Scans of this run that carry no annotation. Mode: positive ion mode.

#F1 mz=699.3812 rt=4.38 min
>20%: 277.1393	358.1648	358.6678	537.3026	538.3094 | 5-20%: 156.0368	293.0552	359.1668	365.1078	421.1331

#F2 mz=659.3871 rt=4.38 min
>20%: 261.2204	335.2584 | 5-20%: 97.0274	121.1003	127.0377	135.1155	145.0485	183.0656	243.2085	336.2613

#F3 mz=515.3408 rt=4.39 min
>20%: 107.0848	109.1001	121.1002	135.1162	149.1321	159.1166	243.2098	261.2219	335.2600 | 5-20%: 95.0842

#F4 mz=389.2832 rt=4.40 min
>20%: 145.1011	147.1160	197.1326	199.1488	213.1636	307.2403	325.2529	353.2475 | 5-20%: 211.1472	371.2579

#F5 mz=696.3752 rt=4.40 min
>20%: 261.2204	277.1367	358.1649	537.3036 | 5-20%: 237.0598	243.2137	262.2261	321.0522	358.6698	365.1016

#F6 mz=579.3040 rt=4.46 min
>20%: 243.2110	261.2218	353.2689 | 5-20%: 135.1164	149.1317	159.1170	163.1481	173.1321	262.2251	335.2591

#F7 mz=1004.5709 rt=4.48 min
>20%: 285.2424	426.2621 | 5-20%: 216.0610	254.2490	286.2463	365.2097	408.2491	427.2684	617.2365	618.2274

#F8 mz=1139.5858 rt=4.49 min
>20%: 561.2740	562.2736 | 5-20%: 191.0003	261.2242	335.2661	336.2610	563.2728 | <5%: 133.0983	209.0109	353.2755

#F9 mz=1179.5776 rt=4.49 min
>20%: 375.2518	376.2522	601.2668 | 5-20%: 583.2443	602.2710 | <5%: 249.0039	341.0564	375.1829	377.2649	603.2759

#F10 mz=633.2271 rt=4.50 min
>20%: 298.9536	333.1516	335.2583	371.9811	372.9883	374.9880 | 5-20%: 198.9658	332.1465	334.1554	373.9970

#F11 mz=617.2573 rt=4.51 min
>20%: 282.9799	283.0205	300.9897	335.1880	337.2755 | 5-20%: 264.9653	317.1799	338.2764	391.2141	540.0115

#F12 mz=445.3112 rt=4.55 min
>20%: 181.1214	183.1158	227.1426	265.1621	283.1708	301.1786	313.2162	391.2600	409.2729	427.2854

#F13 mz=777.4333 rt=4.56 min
>20%: 119.0848	261.2112	293.0471	333.1524	335.2184	339.0617	467.1950	468.2017	469.2074	549.2717

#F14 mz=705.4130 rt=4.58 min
>20%: 123.1166	173.0527	245.0223	245.1191	281.1650	394.0122	624.1498	687.4294	702.3585	703.3073

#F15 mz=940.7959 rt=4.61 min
>20%: 187.1079 | 5-20%: 129.1042	188.1107	298.1383	311.1759	329.1813	499.2905	646.3472	663.3470	938.4722

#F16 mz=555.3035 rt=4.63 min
>20%: 135.1148	149.1312	219.2101	237.2198	311.2578	312.2598 | 5-20%: 121.0988	163.1488	220.2144	238.2265

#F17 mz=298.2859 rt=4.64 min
>20%: 250.2530	262.2522	280.2641	281.2660 | 5-20%: 93.0656	108.0804	109.1002	119.0851	149.1334	251.2565

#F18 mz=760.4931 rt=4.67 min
>20%: 123.1156	292.1890	299.2655 | 5-20%: 97.0612	127.0451	130.0804	318.3084	322.2039	426.2774	499.2935

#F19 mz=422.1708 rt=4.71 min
>20%: 270.1408	284.1559 | 5-20%: 201.0835	242.1102	256.1245	271.1428	285.1608	342.1615	344.1756 | <5%: 328.1492

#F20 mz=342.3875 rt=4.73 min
>20%: 131.0867	184.2033	186.2223	202.2199	240.2298

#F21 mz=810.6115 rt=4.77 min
>20%: 161.1302	255.2130	309.1844	415.2815	416.2893	792.5711	792.6081	793.5753 | 5-20%: 299.1405	433.2891

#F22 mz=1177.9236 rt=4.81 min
>20%: 357.2789	358.2827 | 5-20%: 339.2692	375.2897	785.5911 | <5%: 359.2861	376.2927	786.5950

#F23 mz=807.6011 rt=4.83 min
>20%: 413.2667	414.2693	415.2820	416.2856 | 5-20%: 433.2928 | <5%: 416.2239	434.2951

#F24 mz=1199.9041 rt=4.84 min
>20%: 413.2677	415.2827	416.2855	433.2923 | 5-20%: 99.0474	155.0676	414.2790	434.3016	807.5583	808.5826

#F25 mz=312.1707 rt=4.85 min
>20%: 141.0694	169.0642	197.0594	227.0695 | 5-20%: 103.0528	112.0745	131.0486	142.0736	170.0685	199.0760

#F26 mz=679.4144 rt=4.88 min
>20%: 245.2261	263.2372	337.2740 | 5-20%: 149.1319	151.1473	161.1315	163.1478	246.2276	264.2396	338.2767

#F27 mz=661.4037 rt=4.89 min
>20%: 263.2379	337.2733 | 5-20%: 97.0273	121.1002	145.0502	161.1341	183.0635	245.2230	264.2398	338.2780

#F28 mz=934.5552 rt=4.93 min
>20%: 187.1077	371.1376	484.2221	597.3035 | 5-20%: 143.1174	188.1107	274.0834	412.2524	456.2249	737.3654

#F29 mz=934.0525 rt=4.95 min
>20%: 187.1089	274.0837	343.1422	371.1373	456.2290	484.2255	485.2258	597.3013 | 5-20%: 171.1128	486.2248

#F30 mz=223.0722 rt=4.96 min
>20%: 169.0355	191.0001	207.0311	209.0154 | 5-20%: 96.9389	192.0001	192.9917	210.0081	214.0077	214.9887

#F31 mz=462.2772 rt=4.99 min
>20%: 299.2573	401.2114	419.2150 | 5-20%: 95.0844	177.1671	191.1034	195.0036	300.2608	339.2503	420.2190

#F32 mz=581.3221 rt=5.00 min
>20%: 245.2262	263.2373	264.2408	337.2733 | 5-20%: 95.0849	137.1312	161.1315	163.1469	246.2308	338.2776

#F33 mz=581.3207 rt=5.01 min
>20%: 245.2261	263.2371	337.2736 | 5-20%: 95.0836	109.0994	123.1156	135.1160	163.1491	246.2267	264.2406

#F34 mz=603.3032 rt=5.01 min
>20%: 377.2664	378.2702 | 5-20%: 212.9853	230.9912	249.0062	341.0512 | <5%: 105.0707	115.0335	379.2692	505.3249

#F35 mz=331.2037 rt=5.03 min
>20%: 173.0596	191.1068	197.0976	215.1077	225.1278	243.1398	267.1765	285.1874 | 5-20%: 149.0588	229.1246

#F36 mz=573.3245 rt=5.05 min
>20%: 313.2742	314.2760 | 5-20%: 98.9836	155.0108	239.2394 | <5%: 109.0998	173.0217	261.0359

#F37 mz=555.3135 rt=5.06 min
>20%: 98.9837	155.0096	313.2731 | 5-20%: 156.0152	239.2274	314.2818 | <5%: 178.0840	184.0749	317.0647	318.0374

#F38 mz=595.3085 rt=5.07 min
>20%: 203.0546	265.0090	283.0198	313.2737	415.2255	433.2323 | 5-20%: 176.9891	314.2758	353.2680	416.2265

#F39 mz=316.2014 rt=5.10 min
>20%: 135.0438 | 5-20%: 112.0743	136.0471	168.1373	194.1547	225.0457 | <5%: 157.0721	185.0604	213.0814	259.1256

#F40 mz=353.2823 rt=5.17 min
>20%: 93.0679	95.0843	107.0849	109.1000	121.1007	131.0850	135.1168	149.1329	173.1332	261.2218

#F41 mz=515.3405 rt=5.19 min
>20%: 109.1003	121.0998	135.1162	149.1324	243.2113	261.2208 | 5-20%: 95.0850	107.0850	145.1010	335.2578

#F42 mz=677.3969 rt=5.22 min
>20%: 515.3210	516.3191 | 5-20%: 293.0539	347.0990	347.1726	365.1079	421.1298	515.2586	674.3839	674.8940

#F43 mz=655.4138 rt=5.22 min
>20%: 239.2375	313.2740 | 5-20%: 95.0835	221.2267	240.2393	257.2477	314.2765	331.2836 | <5%: 109.0994	151.1487

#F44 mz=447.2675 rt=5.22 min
>20%: 109.0993	112.9998	169.0255	261.2188	335.2572 | 5-20%: 95.0819	107.0853	121.0994	187.1475	336.2608

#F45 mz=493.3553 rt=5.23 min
>20%: 239.2356	313.2749 | 5-20%: 95.0860	121.1020	137.1315	156.9654	165.1597	240.2402	257.2460	314.2802

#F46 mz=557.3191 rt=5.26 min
>20%: 239.2369	313.2735	314.2768 | 5-20%: 95.0844	109.1000	123.1158	240.2401	257.2468 | <5%: 191.0006	221.2274

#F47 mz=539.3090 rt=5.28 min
>20%: 97.0268	109.0273	111.0437	127.0396	132.9937	151.0067	191.0007	209.0127	239.2386	313.2733

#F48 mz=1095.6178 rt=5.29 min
>20%: 239.2364	539.2879	540.2908 | 5-20%: 191.0013	313.2743	541.2906 | <5%: 209.0112	240.2399	257.2468	314.2793

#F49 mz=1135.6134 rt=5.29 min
>20%: 353.2657	579.2799	580.2822 | 5-20%: 354.2690	581.2850 | <5%: 230.9928	249.0029	341.0504	355.2727	561.2682

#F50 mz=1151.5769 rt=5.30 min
>20%: 595.2449	596.2462 | 5-20%: 597.2450	613.2545	614.2673 | <5%: 375.0278	577.2390	925.5026

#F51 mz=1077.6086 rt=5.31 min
>20%: 239.2367	313.2739	539.2875	540.2885 | 5-20%: 191.0017	209.0129	314.2800	541.2919 | <5%: 240.2408	520.3311

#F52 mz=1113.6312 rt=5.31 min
>20%: 239.2356	313.2734	314.2773	331.2860 | 5-20%: 240.2401	257.2488	332.2878	539.2891 | <5%: 241.2376	315.2748

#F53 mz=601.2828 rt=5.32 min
>20%: 135.0789	198.9559	270.9908	302.9877	558.0185	599.2396 | 5-20%: 181.1278	598.4211

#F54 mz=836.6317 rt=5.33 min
>20%: 143.0731	147.1098	199.1534	253.1941	254.1964	261.2164	303.2451	595.2350	818.6079	819.6094

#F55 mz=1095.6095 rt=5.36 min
>20%: 239.2370	537.3026	539.2886	540.2908 | 5-20%: 313.2745	538.3079	541.2858 | <5%: 191.0010	209.0148	240.2410

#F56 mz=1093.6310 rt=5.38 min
>20%: 239.2377	537.3037	538.3065	539.2887 | 5-20%: 313.2743	540.2940 | <5%: 191.0012	240.2402	257.2465	541.2903

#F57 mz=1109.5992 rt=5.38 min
>20%: 313.2735	595.2460	596.2546 | 5-20%: 239.2349	331.2840	539.2953	597.2547	613.2618 | <5%: 141.1660	614.2792

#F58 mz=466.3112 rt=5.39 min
>20%: 325.2725	326.2733 | 5-20%: 107.0880	109.1003	135.1153	149.1346	151.0758	155.0117	294.2823	313.2759

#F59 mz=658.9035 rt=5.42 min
>20%: 114.0921	121.1030	135.1165	161.1303	255.2115	313.2788	416.3523	479.1396	601.2642	649.8706

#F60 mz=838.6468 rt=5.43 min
>20%: 161.1326	255.2103	256.2137	261.2198	820.6047	821.6155 | 5-20%: 114.0902	147.1175	423.2743	695.4839

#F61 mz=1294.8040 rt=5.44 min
>20%: 255.2107	261.2220	273.2232	398.3407	405.2612	406.2670	416.3529	417.3595	423.2775	838.6193

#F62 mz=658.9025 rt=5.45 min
>20%: 145.0471	147.1168	161.1298	416.3514	417.3543	587.3116	601.2639	649.8773	650.3790	650.8653

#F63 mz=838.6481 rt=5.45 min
>20%: 114.0897	161.1324	255.2116	256.2148	261.2199	820.6117	821.6130 | 5-20%: 147.1171	423.2724	695.4965

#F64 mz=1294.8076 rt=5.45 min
>20%: 255.2102	261.2225	273.2257	398.3422	405.2611	416.3495	417.3593	423.2776	838.6123	839.6177

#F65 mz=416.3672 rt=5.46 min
>20%: 161.1315	255.2111	273.2233	274.2240	398.3429	399.3451 | 5-20%: 133.1020	147.1151	187.1497	215.1706

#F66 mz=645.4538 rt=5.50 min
>20%: 203.0523	465.3697 | 5-20%: 204.0590	466.3792	622.0328 | <5%: 133.0814	171.0096	233.1583	337.2082

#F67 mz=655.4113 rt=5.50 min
>20%: 239.2359	313.2748	314.2787 | 5-20%: 97.0996	123.1160	127.0379	163.0590	240.2394	257.2514	331.2868

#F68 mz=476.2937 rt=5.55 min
>20%: 165.0894	313.2734	433.2326 | 5-20%: 109.0997	195.0003	314.2746	353.2675	415.2234	434.2320	449.1964

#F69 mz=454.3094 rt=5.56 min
>20%: 282.2792	313.2735	314.2770 | <5%: 98.9832	155.0102	239.2375	283.2819	315.2804

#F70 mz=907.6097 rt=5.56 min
>20%: 313.2740	314.2776	436.2832	454.2916 | 5-20%: 216.0646	282.2805	393.2378	437.2837	455.2966 | <5%: 456.2980

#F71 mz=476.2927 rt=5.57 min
>20%: 195.0038	313.2720	433.2330	434.2346 | 5-20%: 120.9652	165.0904	190.9642	314.2782	415.2218	449.1982

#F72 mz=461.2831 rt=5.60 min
>20%: 95.0844	98.9831	165.0900	335.2577	336.2612 | 5-20%: 109.0984	121.0993	127.0127	149.1335	155.0120

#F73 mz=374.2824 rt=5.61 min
>20%: 123.0436 | 5-20%: 107.0497	131.0487	137.0622	147.0785	149.0593	163.0740	301.1819 | <5%: 124.0484	145.0680

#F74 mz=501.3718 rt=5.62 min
>20%: 104.1069	182.9732	200.9839	203.0683	218.9948	257.0101	317.1766	335.1953	337.2713	499.3395

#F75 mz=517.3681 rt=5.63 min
>20%: 104.1079	313.2728	459.2462	460.2522 | 5-20%: 145.0468	146.9824	188.9988	461.2588	515.3427	515.3742

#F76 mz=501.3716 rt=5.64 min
>20%: 104.1059	184.0739	185.0753	186.0740	218.9925	257.0063	317.1742	335.1840	337.2691	499.3336

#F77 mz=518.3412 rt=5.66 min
>20%: 104.1052	313.2725	459.2486 | 5-20%: 146.9804	156.1394	184.0665	314.2768	460.2477	516.3716 | <5%: 415.2276

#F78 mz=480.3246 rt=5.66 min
>20%: 165.0896	339.2922 | 5-20%: 95.0808	105.0699	148.9976	149.1333	166.0927	205.1234	335.2619	340.2921

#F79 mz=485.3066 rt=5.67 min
>20%: 313.2733 | 5-20%: 98.9834	155.0088	173.0186	239.2362	314.2768 | <5%: 95.0863	148.9972	335.2539	437.1847

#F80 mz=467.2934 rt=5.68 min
>20%: 149.0963	189.1272 | 5-20%: 150.0979	155.0121	174.1048	175.1112	190.1285	203.1457	313.2722	411.3613

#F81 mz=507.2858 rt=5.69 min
>20%: 176.9921	195.0036	313.2755	314.2728 | 5-20%: 165.0920	239.2457	255.1085	269.0452	415.2236	433.2180

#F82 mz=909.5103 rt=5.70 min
>20%: 427.2791	631.2472	681.3441	682.3425 | 5-20%: 110.0669	336.2622	339.2916	604.1287	707.8885	747.4315

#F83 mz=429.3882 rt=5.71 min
>20%: 149.0961	189.1256 | 5-20%: 109.1006	145.0608	150.0992	174.1035	175.1156	190.1247	427.2479	427.2804

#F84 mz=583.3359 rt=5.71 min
>20%: 247.2430	265.2521	266.2579	339.2890 | 5-20%: 95.0822	97.1006	135.1160	149.1311	248.2488	558.0199

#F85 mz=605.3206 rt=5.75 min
>20%: 379.2812 | 5-20%: 230.9975	247.2349	249.0093	341.0527	380.2883	602.4415

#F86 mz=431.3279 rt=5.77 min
>20%: 106.0497	116.0326	145.0593	149.0960	163.0712	280.2631 | 5-20%: 121.1015	189.1287	233.2244	251.2366

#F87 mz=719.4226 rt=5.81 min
>20%: 469.2026	491.2608	492.2618 | 5-20%: 251.1210	307.2265	421.1697	470.2136 | <5%: 333.1508	471.2091	717.3905

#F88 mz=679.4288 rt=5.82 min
>20%: 193.1214	211.1325	285.1042	285.1673	307.2265	517.3523 | 5-20%: 147.1167	308.2318	429.2083	661.3971

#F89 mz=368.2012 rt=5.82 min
>20%: 267.0912	285.1029	286.1055 | 5-20%: 93.0692	121.1017	203.0604	249.0798	267.0622	268.0974	307.1621

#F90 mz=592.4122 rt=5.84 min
>20%: 217.1303	367.2814 | 5-20%: 158.0787	182.0928	199.1166	200.1033	218.1318	261.0969	337.2057	368.2871

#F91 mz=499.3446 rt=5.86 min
>20%: 95.0837	97.0272	101.0235	184.0737	263.2334	337.2728	459.2482	469.3643 | 5-20%: 109.0993	189.1639

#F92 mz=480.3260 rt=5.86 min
>20%: 165.0909	339.2886	340.2930 | 5-20%: 98.9826	166.0943	265.2498	308.2949 | <5%: 149.1291	155.0089	309.2935

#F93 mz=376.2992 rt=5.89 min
>20%: 123.0425	163.0766 | 5-20%: 107.0501	124.0453	149.0594	303.1898 | <5%: 109.1020	145.0646	191.1830	304.1957

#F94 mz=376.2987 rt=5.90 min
>20%: 123.0437 | 5-20%: 107.0486	124.0470	137.0591	149.0590	163.0761	303.1941 | <5%: 111.0442	133.0665	145.0641

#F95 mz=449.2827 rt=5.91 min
>20%: 112.9991	337.2735	338.2770 | 5-20%: 95.0846	109.0991	121.0998	133.0984	149.1337	169.0253	187.0357

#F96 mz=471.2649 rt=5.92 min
>20%: 134.9804	337.2741	338.2776 | 5-20%: 105.0716	109.1008	135.1175	155.0096	163.1462	175.1517	209.0206

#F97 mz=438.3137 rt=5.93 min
>20%: 266.2841 | 5-20%: 155.0091	267.2879	284.2948	364.2595 | <5%: 95.0845	98.9847	268.2905	285.2965	420.2922

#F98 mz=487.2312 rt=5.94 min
>20%: 168.9572	186.9658	204.9798	242.9921	337.2095	338.2125	419.1811	473.1978 | 5-20%: 319.1955	431.1890

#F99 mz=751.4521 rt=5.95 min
>20%: 96.0425	281.1287	283.1527	307.2271	308.0934	313.1628	425.2357	491.2545	492.2572	749.4020

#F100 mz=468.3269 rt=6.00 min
>20%: 98.9835	149.0976	155.0098	296.2974	327.2906	337.2731 | 5-20%: 134.9821	135.1130	189.1249	328.2934

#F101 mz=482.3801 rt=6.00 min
>20%: 104.1077	165.0905	184.0730 | 5-20%: 85.1031	86.0919	124.9967	149.0972	185.0766	255.2062	425.3445

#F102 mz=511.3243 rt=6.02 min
>20%: 339.2889 | 5-20%: 95.0848	98.9841	109.0991	155.0093	340.2924 | <5%: 97.1007	123.1146	173.0223	349.1695

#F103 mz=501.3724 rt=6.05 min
>20%: 190.9590	204.9761	218.9967	222.9894	228.9803	443.2531	459.2447	465.1895	470.3724	499.3717

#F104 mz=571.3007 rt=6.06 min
>20%: 112.0754	192.1013	201.0546	310.1438	336.1609	338.1376	345.1115	373.1040	486.1891	487.1955

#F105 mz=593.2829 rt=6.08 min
>20%: 180.1017	301.1544	308.1262 | 5-20%: 181.1055	302.1576	309.1284 | <5%: 303.1542	337.2092	466.2346	475.2224

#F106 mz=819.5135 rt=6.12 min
>20%: 351.2140	352.2246	491.2147	491.2640	570.3004	817.4622	817.6356 | 5-20%: 463.1478	533.3111	569.2863

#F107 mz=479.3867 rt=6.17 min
>20%: 165.0892	205.1216 | 5-20%: 123.1154	149.0962	187.1116	189.0938	191.1088	201.1251	206.1272	217.1225

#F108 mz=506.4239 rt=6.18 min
>20%: 104.1060	132.1008 | 5-20%: 105.1101 | <5%: 133.1045

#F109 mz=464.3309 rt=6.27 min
>20%: 292.2999	293.3033	310.3086 | 5-20%: 95.0854	142.0244	155.0096	294.3041	390.2774	446.3050 | <5%: 204.9791

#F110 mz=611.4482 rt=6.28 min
>20%: 317.2104 | 5-20%: 303.0537	318.2149	320.2549	369.1906 | <5%: 121.0141	147.1157	430.3315	521.1952

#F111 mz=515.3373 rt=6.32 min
>20%: 91.0528	171.1281	175.1496	184.0730	202.0956	203.0346	204.1787	223.1909	335.2433	513.3203

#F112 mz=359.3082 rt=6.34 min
>20%: 95.0834	107.0849	109.1002	121.0990	133.0976	135.1154	147.1154	149.1330	163.1491	189.1633

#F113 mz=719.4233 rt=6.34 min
>20%: 441.1744	491.2604	519.2950	717.3785 | 5-20%: 251.1246	257.1420	281.1779	442.1793	520.2968	557.3519

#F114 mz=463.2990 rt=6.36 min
>20%: 337.2725	338.2761 | 5-20%: 95.0851	98.9827	109.1009	127.0154	133.1017	155.0100	183.0405	263.2354

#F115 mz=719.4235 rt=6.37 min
>20%: 491.2620	717.3823 | 5-20%: 249.1104	441.1706	467.1925	492.2682	519.2956 | <5%: 442.1713	469.2068	717.2800

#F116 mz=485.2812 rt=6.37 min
>20%: 148.9966	337.2740 | 5-20%: 91.0540	95.0867	119.0854	121.1002	133.1008	147.1147	223.0333	338.2756

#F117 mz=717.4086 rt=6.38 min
>20%: 249.1115	467.1900	491.2628	492.2658 | 5-20%: 227.1276	251.1266	359.2953	441.1743	469.2039	519.2991

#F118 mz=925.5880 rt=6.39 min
>20%: 337.2744	338.2762 | 5-20%: 183.0425 | <5%: 201.0501	339.2830	507.2473

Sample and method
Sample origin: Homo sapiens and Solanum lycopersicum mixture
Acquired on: maXis
Preparation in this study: Extraction in 70/30 MeOH/water, Oasis HLB SPE, resuspension with amitriptyline internal standard. UHPLC on Kinetex C18 or C18 polar columns, Maxis II qTOF, positive mode, triplicate injections.
Sample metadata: serum percent: 0; material: mixture of human serum (NIST SRM 1950), human fecal extracts and tomato seedling extract; extract: 70/30 methanol/water, SPE Oasis HLB
Dataset: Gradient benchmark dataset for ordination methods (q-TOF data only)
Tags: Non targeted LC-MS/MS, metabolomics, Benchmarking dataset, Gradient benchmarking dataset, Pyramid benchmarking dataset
